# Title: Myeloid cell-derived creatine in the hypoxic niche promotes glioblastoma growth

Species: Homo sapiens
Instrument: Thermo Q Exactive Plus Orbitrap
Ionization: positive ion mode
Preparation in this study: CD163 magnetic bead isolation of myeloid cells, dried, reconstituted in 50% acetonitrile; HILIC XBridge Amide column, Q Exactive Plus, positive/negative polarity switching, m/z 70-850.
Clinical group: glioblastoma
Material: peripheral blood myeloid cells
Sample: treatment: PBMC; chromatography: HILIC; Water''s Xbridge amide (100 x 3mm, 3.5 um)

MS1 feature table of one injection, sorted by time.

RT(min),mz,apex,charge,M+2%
4.08,284.9547,2.9e4,-,-
4.08,279.0936,2.2e4,-,-
4.08,148.9933,2.1e4,-,-
4.11,297.2018,3.1e5,1,-
4.11,341.8175,8.4e4,-,-
4.11,302.2438,7.2e4,-,-
4.11,469.2752,4.8e4,-,-
4.11,244.1907,4.3e4,-,-
4.11,242.8643,3.9e4,-,-
4.11,208.9183,3.0e4,-,-
4.11,316.7960,3.0e4,-,-
4.11,343.8156,2.3e4,-,-
4.15,239.1488,3.2e5,1,-
4.15,124.0869,2.4e5,1,-
4.15,83.0576,7.3e4,-,-
4.15,213.8472,4.6e4,-,-
4.15,433.2043,3.1e4,-,-
4.15,758.5664,2.5e4,-,-
4.15,500.7282,2.4e4,-,-
4.15,425.2489,2.4e4,-,-
4.15,240.9535,2.2e4,-,-
4.15,384.2223,2.1e4,-,-
4.15,167.0815,2.1e4,-,-
4.15,383.8018,2.1e4,-,-
4.15,118.1168,2.0e4,-,-
4.15,183.1128,1.6e4,-,-
4.15,152.0817,1.4e4,-,-
4.18,253.1757,2.6e5,1,-
4.18,478.2926,4.3e4,-,-
4.18,449.3489,2.8e4,-,-
4.18,300.8222,2.8e4,-,-
4.18,372.7571,2.6e4,-,-
4.18,215.8447,2.1e4,-,-
4.18,421.3169,2.0e4,-,-
4.18,786.5966,2.0e4,-,-
4.18,142.1225,1.6e4,-,-
4.21,123.0552,4.1e5,-,-
4.21,298.8247,4.8e4,-,-
4.21,314.7986,4.5e4,-,-
4.21,77.0709,4.4e4,-,-
4.21,387.1799,3.1e4,-,-
4.21,399.7760,2.9e4,-,-
4.21,271.8060,2.8e4,-,-
4.21,152.0706,2.0e4,-,-
4.24,212.1491,3.0e5,-,-
4.24,199.8706,2.7e4,-,-
4.24,273.8032,2.2e4,-,-
4.24,156.1018,1.4e4,-,-
4.27,466.2926,3.7e4,-,-
4.27,289.7772,2.1e4,-,-
4.27,287.7796,2.1e4,-,-
4.27,85.0670,2.0e4,-,-
4.27,183.1240,1.9e4,-,-
4.27,200.1644,1.5e4,-,-
4.27,360.9580,1.4e4,-,-
4.30,285.2284,8.9e4,1,-
4.30,437.0429,4.1e4,-,-
4.30,405.1518,2.7e4,-,-
4.30,226.0478,2.3e4,-,-
4.34,213.1526,2.8e4,-,-
4.34,176.8753,1.8e4,-,-
4.34,223.0526,1.7e4,-,-
4.37,208.1543,7.3e4,-,-
4.37,81.0422,4.7e4,-,-
4.37,142.0862,3.3e4,-,-
4.37,80.0324,2.3e4,-,-
4.37,790.4670,2.1e4,-,-
4.37,347.7355,2.0e4,-,-
4.37,221.1697,2.0e4,-,-
4.37,394.6488,2.0e4,-,-
4.37,378.6750,1.7e4,-,-
4.40,452.2769,6.8e4,1,-
4.40,206.1387,3.1e4,-,-
4.40,579.2768,2.9e4,-,-
4.40,112.1120,2.4e4,-,-
4.40,83.0871,2.1e4,-,-
4.40,535.2511,2.0e4,-,-
4.40,116.0728,1.8e4,-,-
4.40,136.0757,1.6e4,-,-
4.40,186.1489,1.5e4,-,-
4.40,760.5810,1.4e4,-,-
4.40,209.9871,1.4e4,-,-
4.40,254.9611,1.4e4,-,-
4.40,287.2517,1.2e4,-,-
4.43,629.3129,5.2e4,-,-
4.43,79.0416,4.2e4,-,-
4.43,586.2913,3.3e4,-,-
4.43,398.3120,2.1e4,-,-
4.43,538.2340,1.7e4,-,-
4.43,425.1359,1.7e4,-,-
4.43,338.6877,1.6e4,-,-
4.43,494.2072,1.2e4,-,-
4.47,121.0162,6.8e4,-,-
4.47,236.9152,3.8e4,-,-
4.47,133.0859,2.9e4,-,-
4.47,227.1752,2.3e4,-,-
4.47,98.0712,2.2e4,-,-
4.47,582.2596,2.1e4,-,-
4.47,318.7192,2.0e4,-,-
4.47,166.1073,1.9e4,-,-
4.47,239.9769,1.7e4,-,-
4.47,561.3310,1.5e4,-,-
4.47,626.2843,1.5e4,-,-
4.47,81.0522,1.3e4,-,-
4.47,211.9841,1.3e4,-,-
4.50,80.0494,4.1e4,-,-
4.50,89.0597,2.4e4,-,-
4.50,127.1229,2.1e4,-,-
4.50,89.0700,2.0e4,-,-
4.53,112.8957,3.5e5,-,-
4.53,83.0397,2.1e4,-,-
4.53,83.0684,2.1e4,-,-
4.53,153.0658,1.9e4,-,-
4.53,96.0572,1.7e4,-,-
4.53,380.6722,1.6e4,-,-
4.53,195.1129,1.5e4,-,-
4.53,264.7553,1.4e4,-,-
4.53,137.1073,1.3e4,-,-
4.53,774.4931,1.3e4,-,-
4.53,230.1751,1.2e4,-,-
4.53,82.9912,1.1e4,-,-
4.56,95.0561,2.1e4,-,-
4.56,68.0496,1.9e4,-,-
4.56,322.7137,1.8e4,-,-
4.56,396.6462,1.6e4,-,-
4.56,292.8758,1.3e4,-,-
4.56,142.1227,1.1e4,-,-
4.59,79.0291,4.3e5,-,-
4.59,248.7814,2.2e4,-,-
4.59,149.0709,1.5e4,-,-
4.59,155.0924,1.4e4,-,-
4.63,81.0422,4.9e4,-,-
4.63,134.0712,1.8e4,-,-
4.63,337.1426,1.7e4,-,-
4.63,214.8360,1.4e4,-,-
4.66,89.0708,2.0e4,-,-
4.66,125.1073,1.5e4,-,-
4.66,182.0923,1.4e4,-,-
4.66,106.0393,1.2e4,-,-
4.69,784.5808,2.0e4,-,-
4.69,790.4678,1.7e4,-,-
4.69,123.0143,9.7e3,-,-
4.69,319.9816,9.1e3,-,-
4.69,65.0261,8.3e3,-,-
4.73,479.3589,4.2e4,-,-
4.73,135.0790,2.5e4,-,-
4.73,83.0870,2.0e4,-,-
4.73,330.3366,1.8e4,-,-
4.73,177.0882,1.7e4,-,-
4.73,271.8058,1.5e4,-,-
4.73,132.0556,1.2e4,-,-
4.73,275.0893,1.1e4,-,-
4.76,336.6904,2.8e4,-,-
4.76,760.5810,2.0e4,-,-
4.79,106.0524,2.6e4,-,-
4.79,182.1651,1.7e4,-,-
4.79,204.9674,1.7e4,-,-
4.79,347.7353,1.2e4,-,-
4.79,134.1175,1.2e4,-,-
4.79,163.0864,9.8e3,-,-
4.82,156.0767,1.4e4,-,-
4.82,82.0525,1.0e4,-,-
4.85,347.3346,1.8e4,-,-
4.85,304.7424,1.4e4,-,-
4.85,768.5874,1.4e4,-,-
4.85,211.9842,9.2e3,-,-
4.85,118.0767,8.2e3,-,-
4.89,108.0681,3.9e5,-,-
4.89,112.8956,3.5e5,-,-
4.89,130.1590,2.6e5,1,-
4.89,86.0236,3.2e4,-,-
4.89,229.1990,1.7e4,-,-
4.89,194.1174,1.3e4,-,-
4.89,81.0644,1.1e4,-,-
4.89,122.9245,8.8e3,-,-
4.92,182.1902,1.1e5,-,-
4.92,80.0369,3.7e4,-,-
4.92,444.3317,2.3e4,-,-
4.92,287.2519,2.0e4,-,-
4.92,123.0845,1.9e4,-,-
4.92,181.0970,1.7e4,-,-
4.92,97.0396,1.6e4,-,-
4.95,80.0494,4.1e4,-,-
4.95,190.1436,1.5e4,-,-
4.95,164.0819,1.4e4,-,-
4.95,410.6230,1.3e4,-,-
4.95,230.1862,1.3e4,-,-
4.95,81.0365,1.1e4,-,-
4.98,245.1149,3.4e4,-,-
4.98,509.2871,2.6e4,-,-
4.98,680.4779,2.3e4,-,-
4.98,81.0530,1.4e4,-,-
4.98,115.0946,1.3e4,-,-
4.98,454.6046,9.9e3,-,-
4.98,153.0656,9.5e3,-,-
5.02,73.0760,2.5e4,-,-
5.02,183.1936,2.0e4,-,-
5.02,107.0603,1.7e4,-,-
5.02,572.8066,1.6e4,-,-
5.02,230.1750,1.5e4,-,-
5.02,200.9965,1.4e4,-,-
5.05,121.0589,1.8e4,-,-
5.05,83.0877,1.6e4,-,-
5.05,81.0251,1.2e4,-,-
5.08,536.3341,2.3e4,-,-
5.08,258.2793,1.7e4,-,-
5.08,406.0559,1.6e4,-,-
5.08,385.3421,1.6e4,-,-
5.08,165.1134,1.5e4,-,-
5.08,783.5695,1.2e4,-,-
5.08,703.5718,1.2e4,-,-
5.11,94.0525,2.7e5,-,-
5.11,130.1590,2.3e5,-,-
5.11,100.0392,4.5e4,-,-
5.11,230.2477,3.4e4,-,-
5.11,319.1149,2.3e4,-,-
5.11,298.1859,2.1e4,-,-
5.11,154.0865,1.9e4,-,-
5.11,400.3052,1.6e4,-,-
5.11,243.1337,1.4e4,-,-
5.11,110.0600,1.3e4,-,-
5.11,228.1383,1.2e4,-,-
5.11,337.1423,1.1e4,-,-
5.14,83.0804,2.9e4,-,-
5.14,79.9920,2.1e4,-,-
5.14,560.3332,1.9e4,-,-
5.14,122.5470,1.2e4,-,-
5.14,288.7360,1.0e4,-,-
5.14,310.1144,1.0e4,-,-
5.18,197.0395,9.8e4,-,-
5.18,142.8692,4.0e4,-,-
5.18,230.1398,3.5e4,-,-
5.18,572.3700,2.1e4,-,-
5.18,85.0759,1.8e4,-,-
5.18,83.0333,1.8e4,-,-
5.18,374.3623,1.4e4,-,-
5.18,351.1576,1.0e4,-,-
5.21,104.1069,1.6e5,-,-
5.21,199.0387,1.3e5,-,-
5.21,437.0426,1.2e5,1,42
5.21,405.0529,6.0e4,-,-
5.21,403.0816,4.7e4,1,-
5.21,290.7337,1.3e4,-,-
5.21,224.0877,1.2e4,-,-
5.21,298.3466,1.2e4,-,-
5.21,442.3353,1.0e4,-,-
5.21,183.8955,9.8e3,-,-
5.24,112.8956,3.3e5,-,-
5.24,524.3715,1.3e5,1,-
5.24,158.8430,9.7e4,-,-
5.24,303.1201,4.2e4,-,-
5.24,537.6759,2.9e4,-,-
5.24,570.3539,2.6e4,-,-
5.24,314.3415,2.3e4,-,-
5.24,543.0751,2.2e4,-,-
5.24,511.3961,2.1e4,-,-
5.24,80.9868,1.9e4,-,-
5.24,475.3252,1.7e4,-,-
5.24,138.0662,1.6e4,-,-
5.24,96.0573,1.4e4,-,-
5.27,546.3556,9.5e4,1,-
5.27,156.8451,7.6e4,-,-
5.27,407.0495,2.5e4,-,-
5.27,96.0443,2.0e4,-,-
5.27,552.4107,1.6e4,-,-
5.27,458.3465,1.5e4,-,-
5.27,130.0497,1.4e4,-,-
5.27,156.1018,1.3e4,-,-
5.27,180.9782,1.2e4,-,-
5.27,81.0363,1.2e4,-,-
5.31,522.3557,3.0e5,1,-
5.31,544.3395,1.4e5,1,-
5.31,84.0573,1.2e5,-,-
5.31,453.2093,4.9e4,-,-
5.31,140.8712,2.8e4,-,-
5.31,582.0364,2.6e4,-,-
5.31,560.3099,2.2e4,-,-
5.31,160.0967,1.9e4,-,-
5.31,132.0556,1.4e4,-,-
5.31,296.9273,1.3e4,-,-
5.31,260.2221,1.2e4,-,-
5.34,214.1912,4.1e4,-,-
5.34,282.1909,3.9e4,-,-
5.34,106.0524,2.6e4,-,-
5.34,371.0919,2.6e4,-,-
5.34,128.0817,2.5e4,-,-
5.34,488.3580,2.2e4,-,-
5.34,89.0697,2.2e4,-,-
5.34,502.2926,2.0e4,-,-
5.34,457.3033,1.9e4,-,-
5.34,179.0637,1.8e4,-,-
5.34,86.0712,1.7e4,-,-
5.34,133.0633,1.5e4,-,-
5.34,562.3444,1.4e4,-,-
5.34,585.2867,1.4e4,-,-
5.37,81.0467,1.1e5,-,-
5.37,558.2945,6.6e4,-,-
5.37,542.3219,3.2e4,-,-
5.37,109.0715,3.2e4,-,-
5.37,421.0477,2.7e4,-,-
5.37,80.0324,2.1e4,-,-
5.37,290.2325,1.2e4,-,-
5.40,496.3395,1.6e5,1,-
5.40,83.0400,2.6e4,-,-
5.40,266.1516,2.2e4,-,-
5.40,110.0600,1.6e4,-,-
5.43,208.1622,2.2e4,-,-
5.43,186.1488,1.7e4,-,-
5.43,210.8725,1.2e4,-,-
5.46,208.1542,3.0e5,1,-
5.46,316.9199,3.0e4,-,-
5.46,465.2608,2.3e4,-,-
5.46,274.2376,1.7e4,-,-
5.46,584.3546,1.7e4,-,-
5.46,304.7426,1.4e4,-,-
5.50,84.0574,1.2e5,-,-
5.50,102.0337,2.5e4,-,-
5.50,92.0368,1.9e4,-,-
5.50,334.6928,1.8e4,-,-
5.50,550.7955,1.5e4,-,-
5.50,338.6877,1.4e4,-,-
5.53,115.0946,1.5e4,-,-
5.53,98.9749,9.9e3,-,-
5.56,155.1542,9.8e4,-,-
5.56,81.0470,5.5e4,-,-
5.56,467.3476,3.3e4,-,-
5.56,452.2769,3.2e4,-,-
5.56,87.0552,2.0e4,-,-
5.56,136.0757,1.7e4,-,-
5.56,155.0923,1.5e4,-,-
5.56,194.8987,1.3e4,-,-
5.56,135.1015,1.2e4,-,-
5.59,81.0422,5.0e4,-,-
5.59,409.1830,4.6e4,-,-
5.59,353.2583,2.6e4,-,-
5.59,183.1239,2.5e4,-,-
5.59,247.2097,1.9e4,-,-
5.59,153.0658,1.6e4,-,-
5.59,195.1128,1.6e4,-,-
5.59,318.2998,1.5e4,-,-
5.59,470.5786,1.5e4,-,-
5.59,215.9315,1.2e4,-,-
5.59,174.1125,1.2e4,-,-
5.59,400.3048,1.1e4,-,-
5.59,349.1834,1.0e4,-,-
5.63,83.0576,1.2e5,-,-
5.63,156.1382,6.3e4,-,-
5.63,106.0522,2.3e4,-,-
5.63,133.0760,1.7e4,-,-
5.63,213.8472,1.2e4,-,-
5.63,134.1176,1.1e4,-,-
5.63,167.0926,9.8e3,-,-
5.66,128.0276,5.0e4,-,-
5.66,83.0518,2.5e4,-,-
5.66,83.0684,2.3e4,-,-
5.69,124.0869,2.7e5,-,-
5.69,246.2063,1.2e5,-,-
5.69,77.0709,5.1e4,-,-
5.69,268.9982,5.1e4,-,-
5.69,789.4647,5.0e4,-,-
5.69,200.1644,4.4e4,-,-
5.69,118.1167,1.9e4,-,-
5.69,380.6723,1.7e4,-,-
5.69,157.1335,1.6e4,-,-
5.69,684.4857,1.4e4,-,-
5.72,378.6749,2.8e4,-,-
5.72,394.6487,2.6e4,-,-
5.72,89.0707,2.4e4,-,-
5.72,253.2272,2.0e4,-,-
5.72,451.3242,2.0e4,-,-
5.72,396.6459,1.8e4,-,-
5.72,230.2115,1.3e4,-,-
5.75,200.1757,1.5e5,-,-
5.75,318.7190,1.8e4,-,-
5.75,263.8227,1.7e4,-,-
5.79,200.0340,7.1e4,-,-
5.79,241.0604,3.8e4,-,-
5.79,167.1542,2.4e4,-,-
5.79,249.8457,1.5e4,-,-
5.79,200.0076,1.5e4,-,-
5.82,61.0399,9.0e4,-,-
5.82,102.0661,5.1e4,-,-
5.82,452.6074,1.7e4,-,-
5.82,186.1124,1.5e4,-,-
5.85,262.7582,3.5e4,-,-
5.85,171.1127,2.3e4,-,-
5.85,387.1798,2.2e4,-,-
5.85,140.1433,1.8e4,-,-
5.88,96.9218,3.9e5,-,-
5.88,186.9953,3.6e5,-,-
5.88,218.9431,3.0e5,-,-
5.88,80.9478,2.2e5,-,-
5.88,268.9984,1.2e5,-,-
5.88,284.9722,9.8e4,-,-
5.88,121.9743,9.1e4,-,-
5.88,122.9643,8.7e4,-,-
5.88,82.9449,6.7e4,-,-
5.88,300.9461,6.7e4,-,-
5.88,288.2168,6.4e4,-,-
5.88,153.1386,6.3e4,-,-
